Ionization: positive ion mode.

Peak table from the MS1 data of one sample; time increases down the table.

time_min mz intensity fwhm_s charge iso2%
8.88 100.014 8.1e0 8 - -
8.89 111.520 1.9e1 19 - -
8.89 114.970 1.1e1 8 - -
8.90 142.961 5.2e0 5 - -
8.90 270.873 2.0e0 5 - -
8.91 389.834 2.0e0 4 - -
8.92 111.986 2.3e1 8 - -
8.92 182.981 2.0e1 4 - -
8.92 110.528 2.0e0 4 - -
8.93 102.092 7.1e0 3 - -
8.94 143.962 1.9e1 6 - -
8.94 303.883 9.5e0 5 - -
8.94 125.993 3.2e0 5 - -
8.95 154.990 2.4e1 4 - -
8.95 171.997 1.8e1 5 - -
8.95 184.988 1.5e1 3 - -
8.95 165.986 8.1e0 3 - -
8.95 242.903 6.1e0 3 - -
8.95 400.204 3.0e0 3 - -
8.96 213.886 7.1e0 4 - -
8.96 102.135 4.1e0 8 - -
8.97 143.966 1.6e1 6 - -
8.97 100.011 8.1e0 6 - -
8.97 131.974 5.1e0 8 - -
8.98 221.061 6.1e0 4 - -
8.98 421.787 3.0e0 5 - -
8.98 236.167 3.0e0 4 - -
8.99 241.891 1.9e1 6 - -
8.99 433.247 1.7e1 5 - -
8.99 142.966 1.0e1 7 - -
8.99 204.966 4.1e0 7 - -
9.00 165.982 4.1e0 4 - -
9.01 486.098 2.4e1 7 - -
9.01 159.969 1.5e1 6 - -
9.01 404.208 3.3e1 10 - -
9.01 113.015 1.0e1 5 - -
9.01 117.931 6.1e0 4 - -
9.02 100.512 2.0e1 5 - -
9.02 124.962 8.1e0 6 - -
9.02 420.241 6.1e0 6 - -
9.03 267.128 2.9e1 6 - -
9.03 275.894 7.1e0 4 - -
9.03 390.217 3.0e0 5 - -
9.04 101.071 7.1e0 4 - -
9.04 149.989 4.1e0 6 - -
9.05 121.064 3.1e1 4 - -
9.05 115.969 2.5e1 10 - -
9.05 105.959 2.0e0 3 - -
9.06 303.886 1.7e1 2 - -
9.06 117.954 8.9e0 8 - -
9.06 149.022 7.1e0 3 - -
9.06 258.892 1.2e1 2 - -
9.07 184.986 1.4e1 4 - -
9.08 171.998 1.6e1 4 - -
9.08 337.272 2.0e0 5 - -
9.09 267.123 2.2e1 7 - -
9.09 103.956 3.0e0 5 - -
9.10 169.983 1.8e1 7 - -
9.10 137.989 7.1e0 3 - -
9.10 587.030 2.0e0 4 - -
9.11 323.046 6.9e0 5 - -
9.11 489.264 6.1e0 5 - -
9.11 127.033 4.1e0 3 - -
9.12 143.047 3.0e0 6 - -
9.12 111.981 2.6e1 5 - -
9.12 154.993 2.4e1 8 - -
9.12 281.096 1.1e1 4 - -
9.12 119.048 7.1e0 4 - -
9.13 112.956 1.2e1 4 - -
9.15 366.034 1.0e1 4 - -
9.15 101.073 7.9e0 3 - -
9.15 122.075 4.1e0 4 - -
9.16 488.267 1.2e1 5 - -
9.16 101.513 5.1e0 5 - -
9.16 239.893 3.0e0 5 - -
9.17 149.023 5.1e0 5 - -
9.17 490.141 3.0e0 4 - -
9.17 234.015 3.0e0 5 - -
9.17 154.987 2.0e1 4 - -
9.18 111.988 2.5e1 6 - -
9.18 149.953 8.2e0 6 - -
9.18 101.505 3.0e0 6 - -
9.18 100.961 3.0e0 3 - -
9.19 171.995 1.7e1 12 - -
9.19 165.984 7.1e0 4 - -
9.20 143.962 1.5e1 7 - -
9.21 126.957 7.1e0 6 - -
9.22 101.074 7.1e0 4 - -
9.23 484.130 4.1e0 5 - -
9.23 419.230 2.5e1 7 - -
9.23 111.521 2.1e1 19 - -
9.23 159.963 1.2e1 5 - -
9.23 102.132 5.1e0 5 - -
9.24 386.190 8.1e0 4 - -
9.26 113.013 1.4e1 5 - -
9.26 425.133 9.1e0 6 - -
9.26 144.986 6.1e0 3 - -
9.27 243.890 1.0e1 3 - -
9.27 147.969 8.1e0 4 - -
9.27 119.050 5.1e0 4 - -
